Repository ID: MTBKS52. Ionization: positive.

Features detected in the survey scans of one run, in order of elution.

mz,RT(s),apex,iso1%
128.953,215,3.4e1,-
724.064,216,9.6e0,-
608.110,216,4.7e1,-
607.605,216,3.2e1,-
114.974,217,9.1e0,-
111.022,218,3.2e1,-
141.961,218,2.9e1,-
130.013,218,1.0e1,-
449.114,220,4.0e1,-
186.963,221,3.5e1,-
130.009,222,1.2e1,-
147.051,222,1.2e1,-
263.139,222,1.1e1,-
743.215,223,3.4e1,-
128.955,224,4.5e1,-
186.958,224,3.1e1,-
757.188,225,9.1e0,-
169.979,225,9.1e0,-
408.189,226,5.1e1,-
265.161,227,3.1e1,-
636.083,227,1.7e1,-
680.072,227,5.0e1,-
564.156,227,3.0e1,-
634.569,227,1.8e1,-
924.127,227,1.7e1,-
1218.244,227,1.2e1,-
597.157,228,4.9e1,-
338.552,228,3.6e1,-
318.038,228,2.1e1,-
676.081,228,1.1e1,-
141.961,228,2.9e1,-
924.645,228,2.6e1,69
724.060,228,1.5e1,-
925.629,228,1.0e1,-
461.109,229,1.3e1,-
406.170,229,4.9e1,27
143.963,229,9.7e0,-
141.964,230,3.5e1,-
186.958,230,2.0e1,-
608.117,231,2.6e1,-
579.146,231,4.4e1,-
635.071,231,4.2e1,-
338.558,232,2.7e1,-
601.107,232,1.4e1,-
600.113,232,3.2e1,-
618.068,233,2.6e1,-
114.971,234,9.1e0,-
524.167,234,2.4e1,-
545.038,235,2.4e1,-
1221.328,235,5.0e1,-
633.157,235,4.4e1,-
666.097,235,3.4e1,-
130.011,235,1.1e1,-
635.134,236,1.9e1,-
159.971,237,1.3e1,-
640.281,238,2.4e1,-
158.007,238,2.4e1,-
728.206,238,2.1e1,-
143.963,238,1.0e1,-
112.018,239,1.4e1,-
128.953,239,4.0e1,-
209.159,241,4.4e1,-
114.969,241,9.7e0,-
130.016,241,9.1e0,-
191.144,242,1.1e1,-
100.511,242,1.0e1,-
272.118,242,2.3e1,-
169.983,242,1.0e1,-
159.971,242,1.0e1,-
653.315,243,2.2e1,-
432.283,243,1.6e1,-
660.810,243,1.3e1,-
664.080,243,4.4e1,-
665.086,243,3.8e1,-
591.611,243,3.5e1,-
452.232,244,2.7e1,-
102.011,244,1.0e1,-
597.167,244,9.1e0,-
727.216,244,3.5e1,-
478.567,244,2.7e1,-
568.964,244,1.8e1,-
1296.225,245,2.6e1,-
422.076,245,1.9e1,-
677.146,245,4.8e1,-
481.981,245,2.3e1,-
409.038,245,1.2e1,-
293.073,246,3.8e1,-
431.113,247,3.3e1,-
151.042,247,4.8e1,-
111.019,248,2.8e1,-
114.973,248,1.4e1,-
128.955,249,4.1e1,-
587.148,249,3.6e1,-
310.041,249,1.9e1,-
619.080,250,4.5e1,-
610.277,250,2.3e1,-
594.133,250,1.0e1,-
664.077,250,3.1e1,-
581.166,250,1.1e1,-
611.174,251,3.0e1,-
